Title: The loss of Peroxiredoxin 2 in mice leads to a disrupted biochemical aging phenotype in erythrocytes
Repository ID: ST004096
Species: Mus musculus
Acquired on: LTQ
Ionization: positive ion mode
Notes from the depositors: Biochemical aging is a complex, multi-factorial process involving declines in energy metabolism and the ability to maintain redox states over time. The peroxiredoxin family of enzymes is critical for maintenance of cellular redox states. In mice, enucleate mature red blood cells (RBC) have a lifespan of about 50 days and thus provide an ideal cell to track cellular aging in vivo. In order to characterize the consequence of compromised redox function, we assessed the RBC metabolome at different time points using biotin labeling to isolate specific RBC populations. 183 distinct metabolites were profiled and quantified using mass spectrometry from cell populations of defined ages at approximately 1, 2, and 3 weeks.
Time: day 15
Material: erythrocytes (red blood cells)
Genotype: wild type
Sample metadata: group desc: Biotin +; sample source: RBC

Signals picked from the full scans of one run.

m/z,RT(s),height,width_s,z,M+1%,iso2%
386.3,220,4.2e4,2,-,-,-
311.1,220,1.3e4,8,-,-,-
383.2,220,1.0e4,3,-,-,-
388.6,220,9.3e3,1,-,-,-
411.9,220,2.5e4,13,-,-,-
162.1,220,2.5e4,10,-,-,-
145.1,220,2.3e4,7,-,-,-
485.0,221,1.0e4,3,-,-,-
317.2,222,1.1e4,8,-,-,-
329.8,223,2.7e4,9,-,-,-
319.0,223,2.4e4,2,-,-,-
453.8,223,1.7e4,5,-,-,-
401.3,223,5.3e4,2,-,-,-
410.7,223,4.0e4,3,-,-,-
392.7,223,1.5e4,2,-,-,-
400.0,223,1.2e4,3,-,-,-
176.1,224,3.9e4,12,-,-,-
408.3,224,3.7e4,2,-,-,-
296.0,224,1.4e4,8,-,-,-
399.3,224,1.2e4,2,-,-,-
249.1,224,1.2e4,11,-,-,-
121.1,224,2.4e4,11,-,-,-
346.1,224,1.9e4,3,-,-,-
345.2,224,1.5e4,2,-,-,-
329.0,224,1.2e4,3,-,-,-
253.1,224,1.0e4,15,-,-,-
340.3,225,9.8e3,4,-,-,-
143.1,225,2.8e4,23,-,-,-
119.1,225,2.0e4,40,-,-,-
160.2,226,2.8e4,23,-,-,-
240.0,226,5.2e4,3,-,-,-
257.1,226,1.7e4,6,-,-,-
411.1,227,3.9e4,10,-,-,-
321.1,227,3.6e4,2,-,-,-
423.2,227,3.0e4,2,-,-,-
423.9,227,2.2e4,2,-,-,-
139.1,227,2.0e4,41,-,-,-
262.1,227,1.6e4,5,-,-,-
315.0,227,1.5e4,8,-,-,-
415.2,227,1.4e4,3,-,-,-
311.4,227,1.2e4,3,-,-,-
300.0,227,4.1e4,2,-,-,-
312.7,227,3.7e4,4,-,-,-
290.0,227,3.0e4,2,-,-,-
297.2,227,3.0e4,4,-,-,-
266.0,227,2.8e4,2,-,-,-
298.1,227,2.5e4,2,-,-,-
414.6,227,2.3e4,2,-,-,-
291.9,227,2.3e4,2,-,-,-
409.1,227,1.8e4,8,-,-,-
406.8,227,1.5e4,2,-,-,-
293.0,227,1.4e4,5,-,-,-
363.2,227,1.2e4,7,-,-,-
190.0,228,7.5e4,3,-,-,-
299.0,228,6.2e4,2,-,-,-
430.2,228,4.3e4,2,1,44,-
281.9,228,1.9e4,2,-,-,-
326.5,228,1.8e4,2,-,-,-
285.0,228,1.7e4,2,-,-,-
322.1,228,1.4e4,5,-,-,-
293.9,228,1.3e4,3,-,-,-
291.1,228,1.2e4,11,-,-,-
432.7,228,1.2e4,2,-,-,-
320.1,228,1.0e4,3,-,-,-
364.2,228,9.5e3,2,-,-,-
312.1,228,2.3e4,4,-,-,-
284.0,228,2.2e4,4,-,-,-
412.5,228,1.4e4,2,-,-,-
101.2,228,6.8e4,2,-,-,-
163.1,228,5.0e4,7,-,-,-
345.2,228,2.1e4,4,-,-,-
221.0,228,1.6e4,14,-,-,-
379.0,229,7.0e4,2,1,33,26
361.2,229,5.7e4,2,1,30,-
383.2,229,3.4e4,3,-,-,-
133.1,229,2.7e4,93,-,-,-
159.1,229,2.6e4,39,-,-,-
346.1,229,2.4e4,2,-,-,-
384.2,229,1.6e4,2,1,42,-
376.0,229,7.5e4,2,-,-,-
318.9,229,4.0e4,3,-,-,-
360.2,229,3.4e4,2,-,-,-
359.3,229,3.1e4,4,-,-,-
382.2,229,2.8e4,2,-,-,-
254.1,229,2.6e4,4,-,-,-
410.3,229,2.3e4,11,-,-,-
422.3,229,1.3e4,2,-,-,-
461.0,229,1.0e4,2,-,-,-
469.0,229,9.7e3,4,-,-,-
272.2,230,1.7e4,5,-,-,-
811.2,230,1.2e4,4,-,-,-
276.0,230,1.1e4,10,-,-,-
436.5,230,9.7e3,2,-,-,-
584.2,230,9.6e3,2,-,-,-
445.4,230,3.9e4,3,1,18,-
452.4,230,3.6e4,3,1,38,-
397.1,230,2.9e4,4,1,29,-
393.1,230,1.5e4,3,-,-,-
309.1,230,9.6e3,9,-,-,-
104.2,231,5.1e4,2,-,-,-
273.2,231,5.0e4,2,-,-,-
103.2,231,4.5e4,74,-,-,-
245.1,231,3.9e4,2,-,-,-
259.2,231,3.3e4,3,-,-,-
452.2,231,3.2e4,3,1,43,-
261.1,231,2.2e4,2,-,-,-
454.8,231,2.2e4,2,-,-,-
128.2,231,2.1e4,20,-,-,-
314.2,231,2.0e4,5,-,-,-
132.2,231,1.9e4,39,-,-,-
392.1,231,1.9e4,2,-,-,-
243.1,231,1.8e4,10,-,-,-
305.1,231,1.8e4,2,-,-,-
453.9,231,1.8e4,9,-,-,-
303.1,231,1.7e4,5,-,-,-
458.1,231,1.6e4,3,-,-,-
431.3,231,1.5e4,2,-,-,-
311.1,231,1.5e4,4,-,-,-
433.3,231,1.4e4,2,-,-,-
343.2,231,1.4e4,3,-,-,-
622.2,231,1.3e4,2,-,-,-
447.5,231,1.3e4,2,1,48,-
435.2,231,1.1e4,4,-,-,-
806.7,231,1.0e4,4,-,-,-
429.0,231,9.8e3,3,-,-,-
463.0,231,9.4e3,5,-,-,-
260.0,232,2.0e4,7,-,-,-
156.1,232,1.2e4,11,-,-,-
343.5,232,1.2e4,3,-,-,-
719.4,232,1.1e4,3,-,-,-
718.9,232,9.4e3,1,1,25,-
164.1,233,5.8e4,77,-,-,-
275.0,233,9.7e3,7,-,-,-
467.4,233,3.2e4,2,-,-,-
427.1,233,1.2e4,12,-,-,-
474.3,234,4.0e4,2,1,20,-
295.9,234,1.5e4,22,-,-,-
425.4,234,1.1e4,6,-,-,-
383.2,235,1.8e4,2,-,-,-
211.0,235,4.1e4,6,-,-,-
189.0,235,3.9e4,3,-,-,-
242.1,235,2.9e4,2,-,-,-
305.1,235,2.1e4,3,-,-,-
306.0,235,1.4e4,5,-,-,-
370.0,235,1.2e4,2,-,-,-
307.0,235,1.1e4,5,-,-,-
496.2,236,3.8e4,2,1,47,-
489.3,236,2.4e4,2,1,38,-
480.2,236,1.0e4,2,1,48,-
327.2,237,1.7e4,4,-,-,-
388.0,237,1.3e4,4,-,-,-
407.2,237,1.1e4,3,-,-,-
408.4,237,1.1e4,3,-,-,-
315.2,237,1.0e4,4,-,-,-
318.1,237,7.2e4,2,-,-,-
303.1,237,6.4e4,2,-,-,-
326.2,237,3.9e4,2,-,-,-
304.1,237,3.9e4,2,-,-,-
412.0,237,3.4e4,4,-,-,-
387.3,237,1.5e4,2,-,-,-
604.8,237,1.1e4,2,-,-,-
405.0,237,1.1e4,4,-,-,-
422.4,237,1.1e4,2,-,-,-
404.0,237,1.0e4,2,-,-,-
325.2,237,5.5e4,2,-,-,-
300.1,237,3.2e4,2,-,-,-
625.0,237,3.0e4,2,1,48,-
410.1,237,2.3e4,18,-,-,-
323.2,237,2.1e4,4,-,-,-
317.2,237,2.0e4,2,-,-,-
401.2,237,1.9e4,2,-,-,-
419.2,237,1.8e4,22,-,-,-
402.1,237,1.7e4,2,-,-,-
400.2,237,1.5e4,2,-,-,-
603.3,237,1.4e4,3,-,-,-
434.3,237,1.3e4,9,-,-,-
386.2,237,1.1e4,2,-,-,-
603.9,237,9.7e3,2,1,27,-
338.1,237,9.2e3,5,-,-,-
221.2,238,2.9e4,4,-,-,-
222.0,238,5.3e4,3,-,-,-
471.1,239,5.6e4,2,1,26,14
194.2,239,5.2e4,11,-,-,-
218.0,239,4.5e4,7,-,-,-
227.1,239,4.2e4,5,-,-,-
511.4,239,3.0e4,2,-,-,-
191.1,239,2.9e4,40,-,-,-
453.4,239,1.2e4,5,-,-,-
113.2,239,1.2e4,10,-,-,-
435.3,239,9.6e3,2,-,-,-
518.3,239,3.2e4,1,1,31,-
228.1,239,2.5e4,9,-,-,-
247.1,239,1.7e4,3,-,-,-
521.3,239,9.9e3,3,-,-,-
258.0,239,1.9e4,3,-,-,-
250.1,239,1.4e4,7,-,-,-
377.1,239,1.3e4,4,-,-,-
335.1,239,1.2e4,9,-,-,-
336.1,239,9.4e3,10,-,-,-
230.1,240,3.0e4,4,-,-,-
333.0,240,1.6e4,3,-,-,-
410.8,241,2.8e4,4,-,-,-
520.1,241,1.8e4,4,-,-,-
355.2,241,1.0e4,5,-,-,-
533.4,241,2.0e4,2,1,21,-
331.1,241,1.9e4,13,-,-,-
248.1,241,1.7e4,12,-,-,-
336.4,241,1.4e4,5,-,-,-
276.1,241,1.3e4,7,-,-,-
294.1,241,9.6e3,3,-,-,-
540.4,242,2.5e4,2,1,15,-
476.5,242,1.3e4,3,-,-,-
475.6,242,1.8e4,3,1,41,-
811.1,242,1.8e4,17,-,-,-
476.1,242,1.7e4,2,1,43,-
385.3,242,1.2e4,7,-,-,-
332.0,243,1.2e4,9,-,-,-
359.2,243,1.5e4,2,-,-,-
407.1,243,1.1e4,6,-,-,-
555.4,244,2.2e4,3,-,-,-
562.2,244,2.1e4,2,-,-,-
563.1,244,1.3e4,3,1,53,25
322.2,244,1.1e4,3,-,-,-
156.1,244,1.1e4,8,-,-,-
254.1,245,3.9e4,3,-,-,-
268.1,245,2.5e4,3,-,-,-
411.3,245,5.4e4,6,-,-,-
178.1,245,3.0e4,73,-,-,-
244.0,245,2.2e4,3,-,-,-
409.1,245,1.9e4,9,-,-,-
126.2,245,1.5e4,18,-,-,-
474.5,245,9.3e3,3,-,-,-
577.4,245,1.6e4,2,1,55,-
499.0,245,1.1e4,3,-,-,-
298.2,246,1.7e4,3,-,-,-
584.4,246,1.7e4,2,-,-,-
476.3,246,1.1e4,3,-,-,-
412.9,246,1.3e4,16,-,-,-
155.1,247,3.4e4,73,-,-,-
356.1,248,5.2e4,2,1,22,20
411.6,248,3.7e4,5,-,-,-
599.3,248,1.4e4,2,-,-,-
410.6,248,2.6e4,5,-,-,-
270.0,248,3.1e4,2,-,-,-
606.3,248,1.8e4,2,-,-,-
406.5,248,9.9e3,2,-,-,-
286.1,249,1.8e4,4,-,-,-
292.0,249,1.2e4,7,-,-,-
414.2,249,1.2e4,3,-,-,-
252.1,249,1.1e4,13,-,-,-
308.1,249,1.3e4,5,-,-,-
373.2,249,9.9e3,4,-,-,-
420.1,249,9.4e3,6,-,-,-
621.3,250,1.5e4,2,1,57,-
369.3,250,1.2e4,3,-,-,-
363.0,250,1.0e4,7,-,-,-
628.6,250,9.8e3,2,-,-,-
412.0,250,2.5e4,6,-,-,-
383.3,250,1.0e4,3,-,-,-
368.1,250,9.6e3,3,-,-,-
253.3,251,2.7e4,4,-,-,-
575.0,251,1.4e4,2,1,55,-
426.3,251,1.2e4,3,-,-,-
810.7,251,1.1e4,4,-,-,-
218.1,251,4.3e4,6,-,-,-
407.1,251,1.3e4,2,-,-,-
605.4,251,1.1e4,2,-,-,-
509.9,251,1.1e4,2,-,-,-
226.1,251,2.7e4,3,-,-,-
409.4,251,1.3e4,4,-,-,-
405.1,252,1.9e4,2,-,-,-
317.2,252,1.2e4,4,-,-,-
326.2,252,1.1e4,9,-,-,-
502.1,252,1.0e4,2,-,-,-
643.3,252,1.0e4,2,-,-,-
123.1,252,7.6e4,40,-,-,-
315.1,252,3.5e4,2,-,-,-
116.2,252,2.7e4,3,-,-,-
409.0,252,1.7e4,3,-,-,-
323.2,252,1.5e4,7,-,-,-
316.2,252,1.4e4,2,-,-,-
309.1,252,1.3e4,10,-,-,-
362.1,252,1.2e4,2,-,-,-
328.1,252,1.2e4,6,-,-,-
427.5,252,9.6e3,3,-,-,-
392.2,253,2.3e4,4,-,-,-
131.2,253,2.0e4,92,-,-,-
298.0,253,1.9e4,4,-,-,-
389.1,253,9.3e3,2,-,-,-
295.1,253,2.0e4,4,-,-,-
393.0,253,1.7e4,3,-,-,-
456.1,253,1.0e4,2,-,-,-
293.1,253,9.4e3,5,-,-,-
492.3,253,1.4e4,4,-,-,-
445.0,253,1.1e4,3,-,-,-
359.6,253,1.1e4,4,-,-,-
425.6,253,1.0e4,7,-,-,-
671.9,254,4.5e4,1,1,22,-
670.8,254,3.5e4,1,-,-,-
493.1,254,1.3e4,2,1,32,-
412.5,254,1.2e4,2,-,-,-
382.6,254,1.1e4,3,-,-,-
668.0,254,1.1e4,2,-,-,-
555.4,254,9.7e3,3,-,-,-
361.6,254,9.3e3,2,-,-,-
592.0,254,4.5e4,2,-,-,-
372.8,254,2.4e4,2,1,33,-
590.3,254,1.9e4,2,-,-,-
594.9,254,1.2e4,2,-,-,-
650.2,254,1.0e4,2,-,-,-
505.6,254,1.0e4,1,-,-,-
631.2,254,9.9e3,7,-,-,-
484.0,254,9.7e3,3,-,-,-
520.4,254,9.6e3,3,-,-,-
455.2,254,2.9e4,2,-,-,-
669.9,254,1.8e4,2,-,-,-
464.3,254,1.6e4,1,-,-,-
346.2,254,1.5e4,2,-,-,-
594.1,254,1.3e4,3,-,-,-
314.0,254,1.2e4,9,-,-,-
512.2,254,1.1e4,2,1,27,-
537.1,254,1.0e4,3,-,-,-
450.1,255,2.9e4,2,1,42,27
336.9,255,1.2e4,5,-,-,-
469.0,255,1.5e4,3,-,-,-
489.7,255,1.1e4,3,-,-,-
357.2,256,1.2e4,2,-,-,-
411.1,256,4.1e4,3,-,-,-
355.1,256,3.8e4,2,1,31,-
666.3,256,2.1e4,2,1,63,21
479.1,256,1.8e4,2,-,-,-
483.6,256,1.7e4,2,-,-,-
157.1,256,4.1e4,89,-,-,-
412.9,256,1.4e4,4,-,-,-
360.2,256,1.3e4,1,-,-,-
485.4,256,9.3e3,2,-,-,-
408.7,257,1.8e4,9,-,-,-
174.1,257,4.9e4,74,-,-,-
294.1,257,1.8e4,7,-,-,-
264.1,257,1.4e4,4,-,-,-
333.1,257,1.3e4,4,-,-,-
521.0,257,9.7e3,3,-,-,-
372.0,258,1.6e4,3,-,-,-
498.3,258,1.4e4,2,1,39,-
493.8,258,1.4e4,2,-,-,-
373.2,258,1.0e4,4,-,-,-
369.2,258,1.0e4,6,-,-,-
500.1,258,9.6e3,2,-,-,-
425.4,258,9.3e3,3,-,-,-
187.0,258,5.5e4,43,-,-,-
410.8,258,3.7e4,2,-,-,-
315.1,258,3.5e4,2,-,-,-
323.3,258,1.5e4,3,-,-,-
320.1,258,1.2e4,5,-,-,-
322.2,258,1.1e4,6,-,-,-
329.9,259,3.5e4,11,-,-,-
392.1,259,2.2e4,4,-,-,-
508.3,259,1.8e4,2,-,-,-
312.1,259,1.4e4,7,-,-,-
416.2,259,1.2e4,2,-,-,-
349.2,259,1.1e4,3,-,-,-
509.2,259,1.1e4,2,-,-,-
447.4,259,9.5e3,5,-,-,-
448.2,259,2.8e4,6,-,-,-
513.1,259,2.0e4,3,-,-,-
347.1,259,1.0e4,4,-,-,-
519.1,259,9.5e3,3,-,-,-
496.9,260,1.2e4,4,-,-,-
337.1,260,1.0e4,13,-,-,-
528.2,260,9.9e3,3,-,-,-
411.1,260,4.1e4,4,1,44,-
409.5,260,1.7e4,4,-,-,-
523.2,260,1.6e4,3,-,-,-
413.3,260,1.3e4,13,-,-,-
117.2,261,1.9e4,10,-,-,-
393.2,261,1.3e4,5,-,-,-
527.5,261,1.2e4,4,-,-,-
518.1,261,9.4e3,3,-,-,-
494.3,261,9.2e3,2,-,-,-
104.2,261,4.3e4,6,-,-,-
811.0,261,3.3e4,3,-,-,-
453.8,261,3.3e4,3,-,-,-
273.2,261,3.2e4,2,-,-,-
359.3,261,2.6e4,2,-,-,-
132.2,261,2.2e4,19,-,-,-
274.1,261,1.8e4,13,-,-,-
431.2,261,1.8e4,2,-,-,-
449.2,261,1.4e4,3,-,-,-
495.4,261,1.4e4,2,-,-,-
362.1,261,1.3e4,3,-,-,-
319.2,261,1.3e4,11,-,-,-
445.3,261,1.2e4,3,1,33,-
420.1,261,1.0e4,6,-,-,-
524.9,261,9.6e3,4,-,-,-
410.4,262,3.0e4,2,-,-,-
361.3,262,1.7e4,3,-,-,-
826.5,262,1.7e4,3,-,-,-
375.1,262,1.3e4,2,-,-,-
542.3,262,1.3e4,3,-,-,-
533.0,262,1.1e4,3,-,-,-
